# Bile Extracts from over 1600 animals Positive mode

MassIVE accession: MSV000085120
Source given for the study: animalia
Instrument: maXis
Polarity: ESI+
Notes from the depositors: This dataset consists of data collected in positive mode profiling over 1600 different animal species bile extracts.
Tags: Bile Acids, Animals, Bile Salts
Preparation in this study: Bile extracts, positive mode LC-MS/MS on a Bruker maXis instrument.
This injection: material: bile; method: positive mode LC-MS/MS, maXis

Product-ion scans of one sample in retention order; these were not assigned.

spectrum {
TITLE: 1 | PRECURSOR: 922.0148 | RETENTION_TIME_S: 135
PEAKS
- 922.0162:100
- 862.1725:4
- 790.9340:3
- 790.0084:9
- 789.8935:3
- 653.1564:3
- 594.1388:2
- 565.9558:4
- 304.2578:3
- 301.1340:4
}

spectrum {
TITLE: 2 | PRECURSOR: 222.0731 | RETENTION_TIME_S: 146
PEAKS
- 205.0326:4
- 178.9996:5
- 177.1489:4
- 149.0305:6
- 148.0504:11
- 147.0457:100
- 140.1473:4
- 136.9390:5
- 125.0736:5
- 120.0545:9
- 119.0518:58
}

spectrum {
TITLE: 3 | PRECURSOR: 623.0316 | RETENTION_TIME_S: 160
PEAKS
- 623.0325:90
- 558.0174:36
- 541.0095:11
- 540.0049:100
- 539.8865:4
- 478.9850:5
- 477.9877:37
- 475.9922:23
- 457.9760:6
- 455.9852:20
- 415.9733:14
- 413.9739:17
- 395.9676:6
- 393.9684:26
- 373.9600:6
- 353.9574:6
- 351.9632:10
- 331.9524:15
- 329.9552:4
- 291.9382:5
- 289.9433:10
- 269.9367:5
}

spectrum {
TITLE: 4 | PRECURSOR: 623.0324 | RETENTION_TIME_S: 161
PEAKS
- 623.0315:86
- 558.0186:32
- 541.0109:10
- 540.0058:100
- 478.9829:5
- 477.9885:39
- 475.9933:25
- 457.9823:8
- 455.9854:18
- 415.9713:16
- 413.9786:17
- 393.9675:21
- 373.9654:4
- 353.9531:6
- 351.9579:9
- 333.9506:5
- 331.9556:13
- 329.9574:5
- 290.9265:6
- 289.9425:8
- 287.9473:5
- 269.9386:6
}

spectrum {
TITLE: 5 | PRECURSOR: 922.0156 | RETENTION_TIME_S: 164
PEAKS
- 922.0153:100
- 792.5256:3
- 789.9932:3
- 765.3960:3
- 709.6094:3
- 666.6471:3
- 555.1327:3
- 377.1358:3
- 348.1421:3
- 303.0604:3
- 302.0615:4
- 301.0763:41
- 301.0231:7
- 279.0976:3
- 233.0947:3
- 204.0844:5
}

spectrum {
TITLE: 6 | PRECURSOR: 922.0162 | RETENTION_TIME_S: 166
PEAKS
- 922.0154:100
- 789.9842:3
- 605.5988:3
- 518.2363:2
- 489.0202:3
- 478.2116:3
- 411.9498:2
- 378.1328:3
- 359.1358:3
- 337.1561:2
- 303.0814:3
- 303.0429:3
- 302.1550:2
- 302.0760:6
- 301.0713:25
- 300.9451:2
- 285.1206:2
- 99.0459:3
}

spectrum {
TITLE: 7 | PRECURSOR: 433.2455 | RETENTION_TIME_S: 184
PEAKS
- 389.1694:5
- 263.1344:24
- 263.0965:6
- 258.1758:5
- 245.1529:5
- 212.0222:5
- 207.0871:6
- 201.1246:6
- 201.0690:5
- 184.0739:6
- 181.0953:9
- 178.0834:9
- 171.1139:24
- 157.1368:7
- 144.0705:7
- 143.1188:51
- 141.0906:5
- 130.0722:5
- 121.0927:11
- 120.0840:100
- 117.0706:6
- 116.0734:47
}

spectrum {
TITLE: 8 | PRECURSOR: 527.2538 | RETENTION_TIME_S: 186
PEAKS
- 525.2938:10
- 296.2228:8
- 296.1956:4
- 279.2079:7
- 265.1186:41
- 263.1385:18
- 238.1250:11
- 238.1049:6
- 237.1235:100
- 211.1504:5
- 209.1214:5
- 193.1017:5
- 187.1021:5
- 174.0928:5
- 147.1145:5
- 137.0496:5
- 136.0724:16
- 121.0693:6
- 120.0829:30
- 116.0752:23
- 107.0556:5
- 101.0677:5
}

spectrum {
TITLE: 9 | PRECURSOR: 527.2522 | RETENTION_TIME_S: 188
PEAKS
- 525.2863:36
- 525.2091:6
- 326.2180:6
- 283.1392:5
- 266.1180:6
- 265.1219:15
- 263.1376:8
- 238.1136:13
- 237.1251:100
- 229.1501:7
- 212.1487:5
- 211.1424:20
- 201.1204:9
- 193.1126:6
- 192.0952:8
- 184.1532:5
- 183.1516:14
- 173.1287:12
- 155.0892:5
- 136.0728:15
- 120.0845:26
- 116.0751:10
}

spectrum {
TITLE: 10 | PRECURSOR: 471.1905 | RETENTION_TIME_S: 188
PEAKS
- 436.2308:64
- 435.2198:100
- 435.1891:46
- 427.1889:51
- 380.2241:46
- 380.1604:53
- 287.9808:56
- 271.0681:80
- 241.1181:45
- 233.0626:54
- 196.1172:49
- 195.1178:56
- 186.0972:55
- 184.0908:46
- 181.0952:53
- 172.0767:51
- 166.0746:52
- 154.0529:48
- 151.0719:46
- 144.1143:46
- 120.0833:81
- 104.0546:48
}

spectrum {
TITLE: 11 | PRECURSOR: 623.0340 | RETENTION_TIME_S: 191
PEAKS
- 623.0339:91
- 559.0237:5
- 558.0154:29
- 541.0117:13
- 540.0058:100
- 478.9953:6
- 477.9866:41
- 475.9925:23
- 457.9834:7
- 455.9878:21
- 415.9722:14
- 413.9787:16
- 393.9696:23
- 373.9631:7
- 351.9594:8
- 333.9501:6
- 331.9556:15
- 329.9590:6
- 309.9557:5
- 291.9403:5
- 289.9441:9
- 287.9474:6
}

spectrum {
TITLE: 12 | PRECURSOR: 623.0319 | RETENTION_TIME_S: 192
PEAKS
- 623.0307:89
- 559.0221:6
- 558.0137:33
- 541.0068:10
- 540.0040:100
- 478.9737:5
- 477.9876:37
- 475.9951:28
- 457.9711:5
- 455.9874:20
- 415.9730:15
- 413.9763:14
- 395.9623:6
- 393.9671:25
- 373.9640:5
- 351.9600:12
- 331.9531:14
- 290.9284:5
- 289.9436:8
- 269.9394:6
- 245.9375:4
- 125.9925:5
}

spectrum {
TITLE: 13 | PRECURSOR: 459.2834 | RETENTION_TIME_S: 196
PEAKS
- 459.2831:21
- 443.2879:6
- 442.2765:32
- 442.2140:7
- 441.2706:100
- 441.1631:5
- 426.1772:3
- 397.2825:7
- 385.2422:5
- 384.2548:6
- 384.2190:6
- 358.2173:4
- 283.1942:3
- 229.1471:4
- 229.1193:5
- 201.1207:24
- 197.1301:3
- 195.1188:4
- 184.0722:3
- 170.0581:7
- 141.0866:5
- 116.0735:4
}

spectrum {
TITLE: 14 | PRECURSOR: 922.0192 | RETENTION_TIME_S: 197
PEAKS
- 922.0138:100
- 849.1251:3
- 789.9940:4
- 677.9896:6
- 677.2335:3
- 630.8994:3
- 625.2372:3
- 614.2896:3
- 422.2305:3
- 375.1491:3
- 311.1252:3
- 284.1674:5
- 279.1427:3
- 273.1372:4
- 230.1388:3
- 230.1177:3
- 218.1180:5
- 195.0742:3
- 130.0515:5
- 102.0958:3
}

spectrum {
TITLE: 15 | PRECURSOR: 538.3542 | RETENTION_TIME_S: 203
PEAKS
- 503.2689:6
- 502.2617:17
- 485.2513:11
- 484.2519:21
- 432.2287:4
- 377.2458:6
- 363.2104:4
- 359.2393:6
- 251.1366:4
- 227.1777:12
- 215.1366:7
- 211.1405:6
- 199.1785:7
- 199.1118:4
- 197.1297:19
- 169.1344:29
- 167.1190:4
- 150.0070:6
- 148.0064:100
- 116.0737:6
- 114.0727:4
- 107.0772:4
}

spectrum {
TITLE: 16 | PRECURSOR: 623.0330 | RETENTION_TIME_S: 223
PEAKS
- 623.0321:100
- 559.0210:7
- 558.0176:39
- 541.0106:13
- 540.0062:100
- 478.9885:7
- 477.9897:44
- 475.9955:29
- 457.9818:8
- 455.9881:22
- 415.9707:17
- 413.9753:14
- 411.9829:5
- 393.9684:20
- 353.9567:5
- 351.9601:8
- 331.9540:13
- 329.9566:5
- 290.9265:8
- 289.9386:7
- 287.9482:6
- 125.9926:5
}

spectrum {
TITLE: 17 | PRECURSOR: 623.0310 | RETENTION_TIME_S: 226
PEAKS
- 623.0318:87
- 559.0200:5
- 558.0165:32
- 541.0056:13
- 540.0071:100
- 478.9847:5
- 477.9888:35
- 475.9940:23
- 457.9740:5
- 455.9857:17
- 415.9708:14
- 413.9749:12
- 395.9698:4
- 393.9697:21
- 391.9761:4
- 353.9577:5
- 351.9644:7
- 331.9503:11
- 291.9373:4
- 289.9413:7
- 287.9475:6
- 269.9381:5
}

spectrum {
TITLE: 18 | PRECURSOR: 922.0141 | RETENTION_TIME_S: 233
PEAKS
- 922.0089:100
- 772.8641:4
- 677.9432:4
- 677.7768:4
- 622.0212:4
- 440.2102:4
- 423.2145:4
- 359.1232:5
- 341.1748:4
- 307.0628:6
- 301.1460:4
- 287.1290:4
- 285.0835:4
- 170.1158:4
- 148.0091:4
}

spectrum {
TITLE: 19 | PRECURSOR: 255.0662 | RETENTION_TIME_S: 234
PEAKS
- 239.0437:15
- 237.0539:34
- 228.0701:61
- 227.0747:51
- 210.0687:20
- 209.0625:15
- 200.0792:37
- 199.0762:100
- 182.0712:22
- 174.0261:36
- 173.1329:20
- 171.0839:21
- 161.1322:23
- 153.0714:16
- 137.0242:36
- 133.0259:15
- 100.0776:16
}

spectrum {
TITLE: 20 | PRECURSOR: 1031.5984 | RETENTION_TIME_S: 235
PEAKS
- 560.2595:6
- 560.2058:7
- 520.2547:6
- 512.2542:5
- 505.2616:5
- 502.2760:7
- 500.3015:6
- 498.2841:7
- 481.2798:8
- 480.2792:15
- 480.1988:5
- 478.2608:9
- 464.2563:13
- 463.2752:33
- 463.2174:7
- 462.2640:100
- 382.2084:5
- 338.2552:6
- 337.2300:5
- 248.0980:5
- 213.1629:5
- 114.0658:5
}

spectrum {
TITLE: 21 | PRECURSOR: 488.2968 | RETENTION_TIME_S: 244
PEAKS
- 488.2956:100
- 486.2823:12
- 471.2968:4
- 470.2761:16
- 469.2761:2
- 461.2572:2
- 458.2487:3
- 413.2753:2
- 412.2797:7
- 338.2432:3
- 337.2428:3
- 213.1630:6
- 213.1292:2
- 212.1463:3
- 199.1511:3
- 199.1137:3
- 185.1292:3
- 163.1171:2
- 159.1161:3
- 149.1347:4
- 145.1028:3
- 135.1192:2
}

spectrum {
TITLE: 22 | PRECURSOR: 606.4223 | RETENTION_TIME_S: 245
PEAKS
- 606.4210:100
- 604.3640:2
- 553.3810:3
- 550.2150:3
- 546.2736:3
- 432.3307:6
- 340.2772:2
- 339.2448:4
- 321.2586:2
- 255.1530:2
- 253.1928:2
- 231.1747:2
- 225.1582:2
- 215.1191:4
- 176.1274:3
- 175.1217:24
- 161.1352:2
- 159.1032:2
- 158.0866:5
- 116.0739:4
- 114.0692:3
- 100.0535:3
}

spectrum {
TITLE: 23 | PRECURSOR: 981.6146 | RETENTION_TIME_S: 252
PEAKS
- 517.3247:13
- 517.2880:9
- 516.3278:42
- 515.2917:20
- 514.2883:27
- 498.2932:21
- 496.2818:26
- 488.2894:16
- 480.2683:37
- 479.2605:14
- 478.2685:11
- 464.2766:10
- 463.2677:24
- 462.2682:100
- 431.2911:9
- 430.2972:26
- 413.2705:16
- 412.2819:58
- 353.2397:9
- 338.2552:9
- 337.2519:46
- 208.0681:16
}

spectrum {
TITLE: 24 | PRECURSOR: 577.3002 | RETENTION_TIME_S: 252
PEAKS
- 532.3067:9
- 480.2943:9
- 451.3515:17
- 451.3145:13
- 450.3513:8
- 443.2662:10
- 420.2890:13
- 419.2774:52
- 402.3152:19
- 402.2636:20
- 401.2627:39
- 399.2931:22
- 398.2872:37
- 347.2520:8
- 217.0320:26
- 217.0059:17
- 213.1648:13
- 199.0219:100
- 181.0121:11
- 147.1207:9
- 129.1045:8
- 121.1051:9
}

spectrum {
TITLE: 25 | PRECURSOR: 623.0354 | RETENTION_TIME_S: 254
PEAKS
- 623.0303:90
- 559.0228:5
- 558.0150:39
- 541.0155:10
- 540.0046:100
- 477.9911:48
- 475.9943:24
- 457.9861:6
- 455.9885:23
- 415.9681:16
- 413.9745:19
- 395.9659:6
- 393.9714:29
- 353.9542:9
- 351.9603:11
- 333.9514:6
- 331.9553:16
- 309.9544:5
- 289.9459:11
- 287.9532:6
- 274.9370:5
- 125.9950:6
}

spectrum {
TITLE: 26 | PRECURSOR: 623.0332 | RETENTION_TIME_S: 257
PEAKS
- 623.0324:100
- 559.0204:4
- 558.0188:31
- 541.0073:13
- 540.0065:97
- 478.9843:5
- 477.9883:37
- 475.9940:20
- 457.9855:8
- 455.9868:21
- 415.9714:12
- 413.9755:15
- 395.9659:5
- 393.9698:21
- 373.9657:4
- 353.9553:5
- 351.9605:8
- 333.9544:4
- 331.9567:12
- 289.9446:8
- 247.9344:4
- 125.9929:4
}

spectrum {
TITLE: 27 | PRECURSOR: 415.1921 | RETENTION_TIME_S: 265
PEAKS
- 373.2316:4
- 338.2499:4
- 281.1806:4
- 264.1911:6
- 251.1799:4
- 247.0948:4
- 240.1711:5
- 239.1626:100
- 217.0331:12
- 199.0207:18
- 195.1229:4
- 187.1494:5
- 185.1332:4
- 181.0144:4
- 171.1053:4
- 163.0955:4
- 159.1167:4
- 158.0775:8
- 149.1025:5
- 147.1145:6
- 121.0774:4
- 105.0729:4
}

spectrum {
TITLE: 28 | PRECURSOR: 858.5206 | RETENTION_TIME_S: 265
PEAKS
- 466.3104:4
- 464.2928:4
- 449.3027:8
- 448.3060:17
- 446.2875:5
- 432.3048:5
- 431.2968:28
- 430.2929:100
- 430.1983:4
- 429.2883:5
- 428.2786:6
- 413.2860:16
- 412.2841:49
- 356.2641:6
- 355.2600:22
- 338.2543:10
- 337.2505:31
- 319.2431:8
- 237.1471:14
- 173.1351:4
- 161.1336:5
- 158.0832:10
}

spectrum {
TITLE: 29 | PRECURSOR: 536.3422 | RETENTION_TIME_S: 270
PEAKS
- 534.2962:20
- 534.2200:24
- 362.2354:16
- 357.2781:19
- 342.2993:36
- 339.2650:10
- 339.2454:10
- 325.2903:29
- 324.2879:100
- 321.2570:12
- 306.2808:26
- 282.2773:27
- 264.2686:45
- 253.2034:11
- 215.1770:19
- 201.1661:20
- 175.1519:16
- 159.1202:17
- 149.1354:13
- 141.0173:16
- 126.0251:39
- 109.1030:10
}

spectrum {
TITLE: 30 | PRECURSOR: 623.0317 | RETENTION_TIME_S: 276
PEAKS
- 623.0317:93
- 559.0188:5
- 558.0170:35
- 541.0088:11
- 540.0061:100
- 477.9882:39
- 475.9935:20
- 457.9832:6
- 455.9869:17
- 415.9716:15
- 413.9740:12
- 395.9658:5
- 393.9718:22
- 353.9576:5
- 352.9449:5
- 351.9606:8
- 331.9525:10
- 329.9565:4
- 290.9279:5
- 289.9416:5
- 287.9483:4
- 269.9382:5
}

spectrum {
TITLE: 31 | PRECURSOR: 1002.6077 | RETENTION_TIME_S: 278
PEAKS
- 500.3028:3
- 484.2943:1
- 483.2947:4
- 482.2912:14
- 467.2828:2
- 466.2824:9
- 465.2845:32
- 464.2810:100
- 339.2670:3
- 208.0657:1
- 201.1646:1
}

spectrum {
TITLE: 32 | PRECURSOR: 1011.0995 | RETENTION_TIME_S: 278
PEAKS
- 1001.6002:3
- 1001.5506:2
- 1000.6050:5
- 999.6061:9
- 525.2927:3
- 524.2885:11
- 523.2889:29
- 522.2855:99
- 505.2852:2
- 504.2724:12
- 501.3095:6
- 500.3023:15
- 486.2624:3
- 484.2845:4
- 483.2975:14
- 482.2906:41
- 482.1879:2
- 467.2975:3
- 466.2861:10
- 465.2848:29
- 464.2810:100
- 440.3197:2
}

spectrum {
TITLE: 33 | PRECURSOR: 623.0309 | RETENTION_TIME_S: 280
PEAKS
- 623.0325:90
- 559.0225:5
- 558.0172:34
- 541.0093:12
- 540.0067:100
- 478.9835:5
- 477.9882:40
- 475.9937:22
- 457.9860:6
- 455.9874:19
- 415.9727:14
- 413.9774:15
- 393.9700:24
- 373.9659:4
- 353.9557:5
- 352.9413:4
- 351.9594:8
- 333.9507:5
- 331.9529:12
- 289.9431:7
- 287.9493:5
- 269.9375:5
}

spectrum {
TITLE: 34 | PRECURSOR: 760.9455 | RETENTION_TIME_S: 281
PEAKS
- 524.2903:7
- 523.2875:20
- 523.1894:2
- 522.2835:63
- 522.1701:3
- 506.2793:4
- 505.2735:10
- 504.2731:27
- 500.2990:3
- 488.2692:3
- 487.2663:9
- 486.2641:22
- 486.1502:2
- 484.2906:2
- 483.2992:6
- 482.2930:11
- 466.2829:8
- 465.2855:31
- 464.2813:100
- 339.2724:4
- 208.0659:2
- 148.0048:7
}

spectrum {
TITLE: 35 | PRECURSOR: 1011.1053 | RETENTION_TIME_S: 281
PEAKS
- 1001.5927:3
- 1000.6130:7
- 999.6031:8
- 999.4835:2
- 525.2849:3
- 524.2769:8
- 523.2855:29
- 522.2851:99
- 522.1392:2
- 505.2884:5
- 504.2705:13
- 504.2085:4
- 501.3125:5
- 500.3040:17
- 486.2543:4
- 484.3005:4
- 483.2867:10
- 482.2928:45
- 467.2851:3
- 466.2866:11
- 465.2809:30
- 464.2819:100
}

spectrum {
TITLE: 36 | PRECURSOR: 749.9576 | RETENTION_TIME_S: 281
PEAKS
- 500.3086:2
- 483.2926:3
- 482.2945:11
- 467.2823:2
- 466.2836:9
- 465.2841:30
- 464.2804:100
- 382.2042:2
- 339.2695:5
- 302.1486:1
- 288.1192:2
- 208.0618:1
- 201.1624:3
- 189.1652:1
- 175.1521:2
- 126.0223:2
}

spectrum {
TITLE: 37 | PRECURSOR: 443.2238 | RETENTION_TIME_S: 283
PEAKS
- 399.2364:2
- 320.1912:2
- 319.1776:2
- 301.1694:5
- 283.1657:2
- 268.1990:13
- 268.1325:2
- 267.1921:100
- 223.1446:2
- 217.0354:4
- 217.0088:2
- 200.0207:2
- 199.1140:2
- 199.0211:15
- 191.1844:2
- 183.1145:2
- 181.0049:2
- 162.9972:4
- 147.0867:2
- 133.1079:2
- 123.0576:2
- 105.0736:3
}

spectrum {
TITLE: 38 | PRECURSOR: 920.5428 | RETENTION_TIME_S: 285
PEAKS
- 482.2878:3
- 472.2951:6
- 471.2888:27
- 470.2871:74
- 470.2063:7
- 466.2838:12
- 465.2829:26
- 464.2812:100
- 460.3423:4
- 458.3166:3
- 443.2260:5
- 442.3276:5
- 339.2725:8
- 293.2121:3
- 267.1924:4
- 227.2007:3
- 215.1803:6
- 208.0670:5
- 201.1659:5
- 201.1384:3
- 175.1434:3
- 126.0254:3
}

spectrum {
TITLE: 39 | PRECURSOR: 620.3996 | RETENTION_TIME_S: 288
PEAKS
- 620.4044:14
- 558.0155:37
- 541.0055:12
- 540.0060:100
- 477.9868:40
- 475.9920:22
- 457.9853:6
- 455.9860:26
- 445.3675:15
- 444.3661:57
- 415.9740:16
- 413.9777:14
- 393.9680:20
- 373.9631:5
- 367.2803:8
- 351.9577:11
- 331.9541:10
- 290.9290:5
- 289.9436:7
- 287.9440:6
- 269.9324:5
- 141.0204:6
}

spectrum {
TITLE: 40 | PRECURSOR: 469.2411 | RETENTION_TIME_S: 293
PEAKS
- 466.2546:7
- 431.2849:7
- 413.2798:8
- 412.2657:7
- 395.2449:7
- 355.2728:7
- 338.2446:7
- 337.2413:6
- 311.2637:7
- 294.2060:8
- 293.2063:100
- 255.0491:7
- 229.1546:8
- 223.1476:7
- 217.0305:26
- 213.1600:7
- 200.1492:7
- 199.0272:11
- 189.1582:8
- 159.1197:6
- 157.1028:6
- 147.1199:7
}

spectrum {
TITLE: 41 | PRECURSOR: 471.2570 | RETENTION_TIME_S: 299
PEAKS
- 454.2883:19
- 453.2635:7
- 452.2736:10
- 452.2343:6
- 414.2902:6
- 339.2704:6
- 337.2186:5
- 329.2041:16
- 311.1885:10
- 296.2261:15
- 296.1933:7
- 295.2240:100
- 295.1612:9
- 293.1992:6
- 255.2159:6
- 239.2383:7
- 229.1485:6
- 217.0349:11
- 213.1620:8
- 199.0251:25
- 185.1419:6
- 163.0008:9
}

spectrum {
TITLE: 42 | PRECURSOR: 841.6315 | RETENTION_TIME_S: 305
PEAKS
- 450.3192:3
- 433.3122:6
- 432.3091:24
- 431.2951:4
- 430.2939:9
- 416.3058:5
- 415.3014:28
- 414.2982:100
- 413.2852:4
- 412.2829:13
- 374.3054:5
- 357.2969:8
- 356.2937:27
- 340.2712:4
- 339.2672:14
- 337.2541:2
- 321.2558:4
- 255.2313:9
- 238.1429:2
- 237.2232:4
- 201.1648:5
- 158.0830:4
}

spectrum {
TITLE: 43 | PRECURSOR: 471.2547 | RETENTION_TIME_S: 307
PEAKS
- 471.2585:8
- 454.2823:9
- 415.2897:6
- 414.3038:9
- 397.2613:6
- 395.2599:3
- 347.2091:5
- 339.2684:5
- 329.1967:18
- 311.1873:20
- 296.2266:15
- 295.2224:100
- 293.1773:5
- 217.0338:5
- 215.1803:3
- 201.1653:6
- 199.0216:16
- 189.1625:4
- 187.1475:3
- 161.1366:4
- 158.0828:5
- 141.0196:3
}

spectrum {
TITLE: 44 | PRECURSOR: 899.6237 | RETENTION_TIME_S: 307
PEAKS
- 450.3197:3
- 434.3129:1
- 433.3129:8
- 432.3087:23
- 416.3051:5
- 415.3019:29
- 414.2983:100
- 412.2823:1
- 340.2709:2
- 339.2679:9
- 321.2563:3
- 252.1590:1
- 238.1436:2
- 215.1802:2
- 201.1650:3
- 189.1641:1
- 175.1497:2
- 161.1337:1
- 158.0826:2
}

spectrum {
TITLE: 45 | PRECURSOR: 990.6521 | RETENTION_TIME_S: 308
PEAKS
- 545.2634:2
- 544.2712:3
- 505.3167:3
- 472.2984:3
- 450.3156:4
- 433.3115:8
- 432.3078:36
- 416.2987:5
- 415.3012:30
- 415.2276:3
- 414.2987:100
- 414.1980:4
- 340.2561:2
- 339.2675:6
- 330.2803:3
- 329.2826:12
- 312.2754:3
- 311.2693:13
- 257.2292:4
- 255.2228:2
- 201.1663:5
- 158.0836:3
}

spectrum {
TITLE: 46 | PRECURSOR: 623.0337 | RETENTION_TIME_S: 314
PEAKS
- 623.0325:79
- 558.0182:30
- 541.0093:13
- 540.0067:100
- 478.9957:4
- 477.9876:37
- 475.9941:17
- 457.9838:6
- 455.9847:18
- 415.9684:14
- 413.9782:13
- 393.9687:20
- 353.9479:4
- 351.9615:11
- 333.9489:6
- 331.9521:13
- 329.9558:5
- 291.9414:4
- 290.9264:6
- 289.9444:7
- 204.9745:5
- 125.9934:4
}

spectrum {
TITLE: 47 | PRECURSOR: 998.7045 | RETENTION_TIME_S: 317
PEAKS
- 571.3726:12
- 550.2860:9
- 544.2656:9
- 533.3797:7
- 532.3785:31
- 532.3373:11
- 531.3766:100
- 514.3666:26
- 513.3658:73
- 497.2671:6
- 495.2779:8
- 473.2985:6
- 472.2873:9
- 415.3080:21
- 414.3040:54
- 397.2959:12
- 396.2899:60
- 340.2706:6
- 339.2642:19
- 321.2559:9
- 175.1129:19
- 118.0888:49
}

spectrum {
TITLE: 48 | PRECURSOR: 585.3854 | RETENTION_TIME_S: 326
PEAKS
- 585.3839:100
- 583.3383:1
- 568.3777:2
- 567.3739:5
- 566.3264:1
- 565.3325:2
- 474.3034:1
- 473.3042:5
- 472.3018:18
- 455.2883:1
- 454.2940:4
- 454.2200:1
- 397.2860:1
- 396.2850:2
- 211.1057:1
- 189.1231:1
- 154.0867:1
- 132.1011:1
}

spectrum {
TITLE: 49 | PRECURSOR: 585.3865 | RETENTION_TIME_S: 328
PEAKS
- 585.3843:100
- 569.3777:1
- 568.3803:2
- 567.3694:6
- 566.3438:1
- 565.3284:1
- 474.3098:1
- 473.3065:6
- 472.3031:19
- 471.3228:1
- 455.2990:1
- 454.2888:4
- 454.1919:1
- 397.2769:1
- 396.2847:1
- 396.2540:1
- 244.1575:1
- 211.1080:1
- 154.0822:1
- 132.1052:1
}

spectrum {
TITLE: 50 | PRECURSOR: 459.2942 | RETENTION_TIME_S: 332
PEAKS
- 387.2466:4
- 265.2511:21
- 247.2419:22
- 200.0566:4
- 195.1744:4
- 191.1759:5
- 177.1674:5
- 177.0410:30
- 163.1449:6
- 160.0352:8
- 159.0311:100
- 153.1328:4
- 149.1342:12
- 141.0186:11
- 139.1140:5
- 135.1201:14
- 131.0372:8
- 121.1050:7
- 113.0281:4
- 109.1055:4
- 107.0903:4
- 95.0886:5
}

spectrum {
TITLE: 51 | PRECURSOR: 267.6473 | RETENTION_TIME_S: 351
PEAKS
- 251.9949:8
- 246.9922:18
- 240.0928:5
- 233.0041:4
- 230.9951:7
- 228.9795:49
- 216.9795:8
- 215.9908:4
- 210.9682:21
- 208.9759:10
- 197.9864:3
- 195.9746:3
- 194.9568:4
- 193.9574:3
- 192.9516:10
- 191.9486:3
- 190.9650:100
- 184.0728:10
- 174.9457:4
- 172.9530:25
- 154.9448:9
- 136.9333:13
}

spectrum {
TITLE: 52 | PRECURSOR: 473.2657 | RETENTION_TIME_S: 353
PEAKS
- 449.1958:3
- 434.2169:6
- 433.2300:100
- 433.1338:4
- 415.2192:11
- 415.1752:10
- 354.2700:2
- 353.2490:4
- 335.2511:2
- 314.2767:4
- 313.2771:32
- 313.2291:4
- 239.2434:3
- 195.0027:10
- 192.9600:2
- 187.1399:2
- 164.0077:3
- 147.1191:3
- 146.0030:2
}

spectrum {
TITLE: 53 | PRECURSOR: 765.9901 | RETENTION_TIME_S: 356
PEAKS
- 763.4545:1
- 544.3315:3
- 523.3505:1
- 522.3568:4
- 520.3284:4
- 519.3232:28
- 519.2003:2
- 518.3210:100
- 515.2977:1
- 510.3560:2
- 497.3417:4
- 496.3368:13
- 485.2621:2
- 478.3266:3
- 460.2505:11
- 459.2461:44
- 313.2766:2
- 185.0745:2
- 184.0723:14
- 146.9819:1
- 105.1124:3
- 104.1099:43
}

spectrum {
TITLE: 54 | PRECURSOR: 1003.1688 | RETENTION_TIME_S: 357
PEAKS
- 992.6868:8
- 991.6804:13
- 544.3297:4
- 523.3455:5
- 522.3605:12
- 522.3292:10
- 520.3026:4
- 519.3210:16
- 518.3170:69
- 518.2357:9
- 510.3669:6
- 510.3272:3
- 498.3474:5
- 498.3075:3
- 497.3372:25
- 497.2594:3
- 496.3398:100
- 496.2047:3
- 478.3144:3
- 459.2552:6
- 184.0742:16
- 104.1099:14
}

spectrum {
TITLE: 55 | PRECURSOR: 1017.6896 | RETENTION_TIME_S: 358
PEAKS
- 1017.6927:5
- 1014.6577:3
- 1013.6616:2
- 544.3424:2
- 524.3569:2
- 523.3569:9
- 522.3531:35
- 520.3271:4
- 519.3252:22
- 518.3209:52
- 510.3560:1
- 504.3484:1
- 498.3434:2
- 497.3418:14
- 496.3377:56
- 478.3299:3
- 461.2567:1
- 460.2502:6
- 459.2455:20
- 185.0790:6
- 184.0746:100
- 104.1100:18
}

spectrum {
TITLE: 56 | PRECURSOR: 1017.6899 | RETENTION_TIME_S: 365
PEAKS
- 1017.6895:8
- 545.3317:3
- 544.3378:11
- 524.3572:4
- 523.3544:23
- 522.3525:100
- 522.2271:4
- 519.3210:7
- 518.3224:16
- 505.3415:3
- 504.3385:5
- 498.3456:3
- 497.3424:13
- 496.3349:58
- 496.2415:4
- 485.2602:3
- 478.3303:3
- 459.2513:3
- 337.2661:4
- 185.0781:3
- 184.0744:56
- 104.1097:17
}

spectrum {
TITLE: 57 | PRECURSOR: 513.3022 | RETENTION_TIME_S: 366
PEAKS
- 513.3082:5
- 510.3474:4
- 445.2798:5
- 339.2700:5
- 338.2747:14
- 337.2686:100
- 337.1608:4
- 313.2870:4
- 313.2613:3
- 240.1047:4
- 217.0305:12
- 199.0247:22
- 190.9584:4
- 185.0714:7
- 184.0756:69
- 181.0092:3
- 162.9995:5
- 125.0094:3
- 121.0940:3
- 115.1097:3
- 104.1101:24
- 102.0594:4
}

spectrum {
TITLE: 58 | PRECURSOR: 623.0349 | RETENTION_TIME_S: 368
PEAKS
- 623.0338:97
- 558.0153:34
- 541.0060:13
- 540.0076:100
- 478.9842:7
- 477.9904:38
- 475.9941:25
- 457.9832:8
- 455.9807:15
- 415.9756:15
- 413.9696:12
- 393.9695:22
- 373.9696:6
- 353.9524:7
- 351.9585:9
- 331.9556:13
- 329.9582:6
- 291.9408:7
- 289.9393:6
- 287.9453:5
- 269.9377:6
- 204.9740:6
}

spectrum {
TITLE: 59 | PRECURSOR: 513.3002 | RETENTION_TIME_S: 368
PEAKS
- 511.3566:4
- 510.3568:4
- 510.2832:2
- 493.3474:2
- 492.3493:2
- 338.2716:2
- 337.2694:10
- 328.2793:2
- 327.2826:4
- 313.2603:1
- 310.3018:2
- 217.0356:2
- 186.0673:1
- 185.0770:12
- 184.0748:100
- 181.0255:1
- 167.9736:1
- 125.0015:3
- 113.0586:1
- 105.1138:2
- 104.1103:17
- 102.0573:1
}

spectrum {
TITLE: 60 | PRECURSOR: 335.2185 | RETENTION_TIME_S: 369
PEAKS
- 333.3395:24
- 295.2489:24
- 295.1403:21
- 294.2390:57
- 247.1275:100
- 207.0988:82
- 207.0779:31
- 161.0987:24
- 150.1120:25
- 139.0739:59
- 126.0695:87
}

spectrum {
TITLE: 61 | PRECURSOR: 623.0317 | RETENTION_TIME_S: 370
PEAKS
- 623.0347:100
- 558.0198:30
- 541.0073:12
- 540.0068:100
- 478.9873:6
- 477.9857:42
- 475.9915:26
- 457.9834:7
- 457.9648:7
- 455.9839:22
- 415.9699:18
- 413.9760:23
- 393.9725:23
- 373.9658:6
- 353.9548:8
- 352.9451:7
- 351.9578:8
- 333.9548:9
- 331.9526:19
- 329.9602:6
- 289.9439:6
- 287.9425:6
}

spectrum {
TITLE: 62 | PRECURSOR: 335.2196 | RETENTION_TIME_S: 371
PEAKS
- 333.3319:21
- 308.2890:42
- 267.2738:22
- 266.2831:39
- 266.2487:42
- 262.8843:24
- 185.0733:23
- 149.1393:31
- 149.0602:20
- 139.0741:100
- 139.0523:27
- 126.0655:50
}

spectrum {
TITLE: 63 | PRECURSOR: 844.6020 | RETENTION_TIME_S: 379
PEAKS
- 548.3581:7
- 547.3540:33
- 547.2448:2
- 546.3513:100
- 544.3368:3
- 518.3220:2
- 489.2798:4
- 488.2851:23
- 488.1689:1
- 487.2762:74
- 487.1380:2
- 486.2814:1
- 485.2589:3
- 363.2815:2
- 342.3068:5
- 341.3026:25
- 341.2027:1
- 184.0778:2
- 164.9951:3
- 147.9826:1
- 146.9827:35
- 104.1095:2
}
